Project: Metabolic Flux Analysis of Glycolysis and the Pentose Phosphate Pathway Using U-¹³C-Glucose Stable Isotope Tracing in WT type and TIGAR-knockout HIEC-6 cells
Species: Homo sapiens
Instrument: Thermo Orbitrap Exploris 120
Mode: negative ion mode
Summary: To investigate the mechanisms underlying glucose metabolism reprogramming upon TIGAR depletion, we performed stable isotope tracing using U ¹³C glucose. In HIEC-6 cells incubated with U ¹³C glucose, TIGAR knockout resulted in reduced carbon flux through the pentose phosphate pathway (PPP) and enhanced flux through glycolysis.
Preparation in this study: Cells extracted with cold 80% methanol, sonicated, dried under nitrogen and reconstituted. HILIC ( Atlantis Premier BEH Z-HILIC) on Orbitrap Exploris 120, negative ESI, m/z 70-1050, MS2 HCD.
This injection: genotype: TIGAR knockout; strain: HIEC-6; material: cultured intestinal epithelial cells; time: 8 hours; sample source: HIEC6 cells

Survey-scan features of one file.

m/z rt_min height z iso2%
201.026 3.83 7.3e5 - -
134.895 3.83 1.1e6 - -
98.949 3.83 3.7e5 - -
117.929 3.84 5.0e5 - -
128.035 3.85 7.4e5 - -
190.986 3.85 2.9e5 - -
128.035 3.87 7.1e5 - -
135.895 3.87 3.5e5 - -
159.939 3.87 3.4e5 - -
195.906 3.87 3.2e5 - -
210.931 3.87 1.8e5 - -
108.029 3.88 2.5e5 - -
163.841 3.88 5.8e5 - -
313.021 3.88 3.1e5 - -
242.044 3.88 2.2e5 - -
237.097 3.88 1.9e5 - -
256.094 3.88 1.9e5 - -
275.054 3.88 1.9e5 - -
327.131 3.89 1.5e6 1 -
295.050 3.89 1.2e6 1 26
338.043 3.89 9.7e5 1 8
311.024 3.89 8.4e5 - -
190.986 3.89 3.3e5 - -
116.072 3.89 2.7e5 - -
477.176 3.89 1.2e6 1 -
173.057 3.89 4.1e5 - -
168.836 3.89 2.9e5 - -
451.009 3.89 2.2e5 - -
336.072 3.89 2.0e5 - -
565.230 3.90 1.7e6 1 -
485.203 3.90 6.5e5 - -
159.939 3.90 5.5e5 - -
130.087 3.90 5.2e5 - -
611.123 3.90 2.4e5 - -
494.193 3.90 2.1e5 - -
156.945 3.90 2.0e5 - -
309.002 3.90 4.0e5 - -
516.146 3.90 3.1e5 - -
789.201 3.91 7.3e5 - -
331.983 3.91 7.1e5 - -
209.155 3.91 3.5e5 - -
567.087 3.91 2.6e5 - -
1027.298 3.91 2.4e5 - -
394.978 3.91 1.8e5 - -
447.176 3.91 1.6e6 1 -
165.051 3.91 1.0e6 - -
201.071 3.91 8.3e5 - -
79.956 3.91 8.2e5 - -
742.193 3.91 2.6e5 - -
281.249 3.91 2.3e5 - -
741.194 3.91 2.1e5 - -
238.091 3.92 1.7e6 - -
773.227 3.92 8.4e5 1 24
79.957 3.92 6.7e5 - -
532.107 3.92 6.0e5 1 -
206.067 3.92 3.2e5 - -
757.253 3.92 2.8e5 - -
444.166 3.92 2.6e5 - -
217.854 3.92 2.2e5 - -
236.844 3.92 2.1e5 - -
136.892 3.92 1.8e6 - -
238.088 3.92 1.5e6 - -
353.032 3.92 7.2e5 - -
85.579 3.92 4.5e5 - -
355.028 3.92 3.8e5 - -
335.022 3.92 3.6e5 - -
320.098 3.92 3.1e5 - -
650.044 3.92 3.0e5 1 -
572.077 3.92 3.0e5 - -
791.198 3.92 2.8e5 - -
1011.324 3.92 2.6e5 - -
531.110 3.92 2.6e5 - -
1033.307 3.92 2.4e5 1 -
85.468 3.92 2.4e5 - -
790.204 3.92 2.2e5 - -
112.052 3.92 1.9e5 - -
164.072 3.92 1.8e5 - -
203.087 3.92 1.8e6 - -
515.142 3.92 1.6e6 - -
128.035 3.92 1.1e6 - -
354.030 3.92 9.8e5 - -
108.029 3.92 8.3e5 - -
114.949 3.92 6.3e5 - -
89.024 3.92 6.0e5 - -
99.926 3.92 4.5e5 - -
237.339 3.92 2.3e5 - -
392.982 3.93 5.9e5 - -
238.969 3.93 3.7e5 - -
641.090 3.93 2.1e5 - -
595.103 3.93 2.0e5 - -
594.106 3.93 1.8e5 - -
595.149 3.93 3.5e5 - -
452.007 3.93 3.2e5 - -
167.834 3.94 7.1e5 - -
499.178 3.94 3.1e5 - -
146.863 3.94 2.7e5 - -
436.033 3.94 2.6e5 - -
88.040 3.94 2.0e5 - -
135.895 3.94 1.1e6 1 -
216.854 3.94 9.4e5 - -
620.234 3.94 4.9e5 1 -
144.866 3.94 3.6e5 - -
190.859 3.94 3.0e5 - -
192.856 3.94 2.3e5 - -
579.208 3.94 2.0e5 - -
117.929 3.95 6.1e5 - -
170.833 3.95 5.3e5 - -
172.830 3.95 2.6e5 1 82
143.916 3.95 2.1e5 - -
295.050 3.95 1.1e6 1 40
338.043 3.95 6.8e5 1 -
168.836 3.95 2.9e5 - -
163.840 3.96 1.8e6 - -
217.003 3.96 7.4e5 - -
128.035 3.96 7.1e5 - -
132.900 3.96 5.1e5 - -
255.065 3.96 2.3e5 - -
118.927 3.96 1.9e5 - -
236.971 3.97 1.9e6 - -
135.895 3.97 1.0e6 - -
117.929 3.97 7.0e5 - -
190.986 3.97 3.2e5 - -
137.892 3.97 3.2e5 - -
92.928 3.97 1.9e5 - -
117.929 3.99 6.3e5 - -
210.931 3.99 2.2e5 - -
211.929 4.00 5.0e5 - -
163.840 4.01 7.0e5 - -
201.026 4.02 8.6e5 - -
165.837 4.02 7.5e5 - -
191.984 4.02 7.2e5 - -
187.885 4.02 2.8e5 - -
135.895 4.02 9.2e5 - -
304.979 4.03 3.5e5 - -
176.895 4.03 3.3e5 - -
117.929 4.03 1.3e6 1 -
195.906 4.03 1.3e6 1 -
160.936 4.03 1.1e6 - -
272.883 4.03 6.4e5 - -
114.934 4.03 6.2e5 - -
159.939 4.03 6.2e5 - -
236.953 4.03 6.0e5 - -
114.949 4.03 5.1e5 - -
192.911 4.03 4.5e5 - -
181.966 4.03 4.1e5 - -
167.021 4.03 3.9e5 - -
79.957 4.03 3.2e5 - -
238.913 4.03 2.9e5 - -
142.925 4.03 2.4e5 - -
177.903 4.03 1.8e5 - -
139.043 4.04 8.9e5 - -
85.004 4.04 3.4e5 - -
154.947 4.04 3.2e5 - -
273.000 4.04 2.9e5 - -
286.978 4.04 2.7e5 - -
298.130 4.04 2.2e5 - -
384.088 4.04 2.1e5 - -
316.979 4.04 5.1e5 - -
119.017 4.04 3.0e5 - -
125.007 4.04 2.9e5 - -
567.007 4.05 8.8e5 - -
398.982 4.05 7.6e5 - -
562.988 4.05 7.2e5 - -
319.095 4.05 6.4e5 - -
485.003 4.05 5.5e5 - -
427.018 4.05 5.3e5 - -
208.006 4.05 3.9e5 - -
235.037 4.05 3.8e5 - -
403.000 4.05 3.6e5 - -
130.062 4.05 3.5e5 - -
212.065 4.05 3.3e5 - -
599.017 4.05 3.1e5 - -
480.985 4.05 1.5e6 - -
649.009 4.05 1.4e6 - -
283.029 4.05 5.3e5 - -
492.990 4.05 5.2e5 - -
944.038 4.06 1.5e6 - -
198.975 4.06 1.5e6 - -
282.976 4.06 1.1e6 - -
1026.041 4.06 5.8e5 - -
509.022 4.06 5.3e5 - -
551.058 4.06 1.5e6 - -
826.068 4.06 1.4e6 - -
118.970 4.06 1.3e6 - -
291.007 4.06 1.3e6 - -
364.979 4.06 1.2e6 - -
114.949 4.06 7.2e5 - -
636.043 4.06 1.8e6 - -
252.047 4.06 1.6e6 - -
97.672 4.06 1.5e6 - -
772.997 4.06 1.4e6 - -
455.014 4.06 1.1e6 - -
446.982 4.06 8.5e5 - -
76.256 4.06 6.2e5 - -
447.035 4.06 5.6e5 - -
740.003 4.06 4.5e5 - -
610.988 4.07 1.2e6 - -
908.071 4.07 9.7e5 - -
482.986 4.07 9.7e5 - -
663.065 4.07 7.4e5 - -
137.759 4.07 5.4e5 - -
70.449 4.07 1.8e6 - -
882.053 4.07 7.8e5 - -
209.004 4.07 4.2e5 - -
97.672 4.08 1.8e6 - -
920.548 4.08 1.2e6 - -
88.672 4.08 9.3e5 - -
124.002 4.08 9.2e5 - -
76.256 4.08 6.4e5 - -
106.784 4.09 1.1e6 - -
607.138 4.09 8.7e5 - -
855.000 4.09 8.5e5 - -
79.561 4.09 1.7e6 - -
373.010 4.09 1.3e6 - -
137.759 4.09 7.1e5 - -
178.761 4.09 4.9e5 - -
619.019 4.10 1.3e6 - -
552.050 4.10 8.3e5 - -
127.001 4.10 1.2e6 - -
469.007 4.11 1.6e6 - -
1043.552 4.11 1.3e6 - -
365.064 4.11 1.3e6 - -
973.529 4.11 9.1e5 - -
537.017 4.12 1.2e6 - -
1045.055 4.12 7.8e5 - -
76.897 4.12 5.3e5 - -
701.023 4.12 1.2e6 - -
1003.553 4.12 9.9e5 - -
480.999 4.12 8.8e5 - -
79.561 4.13 1.6e6 - -
645.989 4.13 7.8e5 - -
96.757 4.13 6.7e5 - -
1020.084 4.13 9.6e5 - -
260.094 4.13 9.0e5 - -
634.056 4.13 7.5e5 - -
117.258 4.13 5.0e5 - -
1014.029 4.14 1.6e6 2 -
480.001 4.14 1.2e6 - -
973.028 4.14 1.7e6 - -
1043.551 4.15 9.7e5 - -
308.031 4.15 6.8e5 - -
96.757 4.15 5.7e5 - -
855.000 4.15 5.4e5 - -
509.022 4.15 1.4e6 - -
783.026 4.15 6.8e5 - -
610.988 4.16 7.1e5 - -
982.520 4.16 5.3e5 - -
904.009 4.16 1.4e6 - -
551.004 4.16 1.3e6 - -
390.034 4.16 9.3e5 - -
932.528 4.16 7.3e5 - -
446.982 4.16 4.7e5 - -
158.260 4.16 4.6e5 - -
634.057 4.16 3.8e5 - -
305.014 4.17 1.6e6 - -
932.026 4.17 1.4e6 - -
469.012 4.17 1.1e6 - -
633.008 4.17 1.0e6 - -
591.025 4.17 5.6e5 - -
1015.033 4.18 6.9e5 - -
117.258 4.18 4.8e5 - -
143.024 4.18 4.6e5 - -
209.004 4.18 4.5e5 - -
862.004 4.20 7.2e5 - -
118.970 4.20 5.1e5 - -
1014.531 4.20 8.9e5 - -
365.063 4.20 4.3e5 - -
986.012 4.20 1.1e6 - -
903.507 4.20 6.3e5 - -
263.012 4.20 5.3e5 - -
114.949 4.20 5.0e5 - -
726.994 4.20 4.9e5 - -
198.975 4.20 4.1e5 - -
345.015 4.21 8.2e5 - -
1045.055 4.21 3.9e5 - -
305.035 4.21 1.3e6 - -
822.006 4.21 9.4e5 - -
469.051 4.21 7.6e5 - -
715.079 4.21 5.8e5 - -
634.055 4.21 3.7e5 - -
492.990 4.22 1.0e6 - -
567.006 4.22 9.4e5 - -
141.034 4.22 5.4e5 - -
944.508 4.22 5.3e5 - -
99.006 4.22 4.9e5 - -
140.999 4.22 4.1e5 - -
649.009 4.22 1.1e6 - -
846.040 4.22 8.2e5 - -
223.013 4.22 6.1e5 - -
528.984 4.22 4.4e5 - -
1026.511 4.22 3.5e5 - -
427.019 4.23 8.8e5 - -
575.997 4.23 3.8e5 - -
76.256 4.23 3.5e5 - -
436.025 4.23 1.8e6 - -
682.034 4.23 1.6e6 1 -
272.019 4.23 8.5e5 - -
328.984 4.23 4.6e5 - -
354.022 4.24 1.8e6 - -
764.037 4.24 1.3e6 1 -
928.042 4.24 4.1e5 - -
987.013 4.24 2.9e5 - -
410.987 4.25 1.1e6 - -
731.012 4.25 9.3e5 - -
316.979 4.25 7.5e5 - -
895.018 4.25 4.2e5 - -
235.979 4.25 2.7e5 - -
563.986 4.25 1.5e6 - -
996.989 4.25 4.0e5 - -
750.980 4.25 3.7e5 - -
1002.004 4.25 3.6e5 - -
741.004 4.25 3.2e5 - -
529.038 4.25 1.9e5 - -
201.025 4.25 8.9e5 - -
1014.530 4.25 4.9e5 - -
961.001 4.25 1.8e5 - -
645.989 4.26 1.2e6 - -
944.007 4.26 7.4e5 1 -
780.001 4.26 4.8e5 - -
485.003 4.26 4.3e5 - -
607.138 4.26 2.5e5 - -
650.013 4.26 2.4e5 - -
1003.050 4.26 2.3e5 - -
985.510 4.26 4.8e5 - -
914.986 4.26 4.1e5 - -
365.031 4.26 3.6e5 - -
905.011 4.26 3.1e5 - -
397.998 4.26 2.5e5 - -
732.016 4.26 2.5e5 - -
956.489 4.26 2.4e5 - -
997.489 4.26 1.9e5 - -
727.992 4.27 7.8e5 1 -
644.991 4.27 6.2e5 - -
809.995 4.27 5.7e5 - -
218.958 4.27 3.0e5 - -
915.960 4.27 2.9e5 - -
821.504 4.27 2.3e5 - -
112.922 4.27 2.0e5 - -
562.988 4.27 9.3e5 - -
1026.009 4.27 8.8e5 - -
873.985 4.27 6.6e5 - -
482.979 4.27 4.6e5 - -
800.049 4.27 2.2e5 - -
792.483 4.27 2.0e5 2 -
783.026 4.27 2.0e5 - -
562.004 4.27 1.9e5 - -
317.977 4.28 1.7e6 - -
79.449 4.28 1.6e6 - -
398.982 4.28 9.4e5 - -
813.016 4.28 6.4e5 - -
387.044 4.28 4.1e5 - -
751.481 4.28 3.2e5 - -
915.487 4.28 3.0e5 - -
1008.970 4.28 5.5e5 - -
646.988 4.28 3.5e5 - -
874.486 4.28 3.2e5 2 -
832.983 4.29 5.2e5 2 -
1038.491 4.29 2.1e5 - -
528.985 4.29 1.8e5 - -
885.965 4.29 3.0e5 - -
718.013 4.29 2.0e5 - -
778.992 4.29 2.0e5 - -
926.967 4.29 4.9e5 1 -
633.001 4.29 2.0e5 - -
1009.972 4.29 1.9e5 - -
236.971 4.30 1.4e6 1 -
217.003 4.30 5.0e5 - -
505.115 4.30 2.2e5 - -
798.958 4.30 1.8e5 - -
791.982 4.30 5.6e5 - -
318.974 4.30 2.8e5 - -
762.961 4.30 2.5e5 - -
423.112 4.31 1.2e6 1 -
164.039 4.31 1.1e6 - -
403.000 4.31 3.2e5 - -
483.133 4.31 2.5e5 - -
860.995 4.31 2.0e5 - -
141.020 4.31 8.9e5 - -
709.978 4.31 3.3e5 - -
833.957 4.31 2.3e5 - -
820.063 4.31 2.3e5 - -
979.948 4.31 2.0e5 - -
803.963 4.31 1.8e5 2 -
120.032 4.32 2.7e5 - -
696.989 4.32 1.9e5 - -
844.964 4.32 3.5e5 - -
190.986 4.32 2.6e5 - -
754.973 4.32 1.9e5 - -
886.467 4.32 1.8e5 - -
672.971 4.32 1.8e5 - -
127.001 4.33 5.9e5 - -
967.968 4.33 2.6e5 - -
574.054 4.33 4.9e5 1 -
130.087 4.33 3.4e5 - -
116.929 4.34 1.1e6 - -
656.057 4.34 4.2e5 1 -
738.060 4.34 3.7e5 1 -
236.977 4.34 4.7e5 - -
410.048 4.34 4.3e5 - -
492.051 4.34 5.3e5 1 -
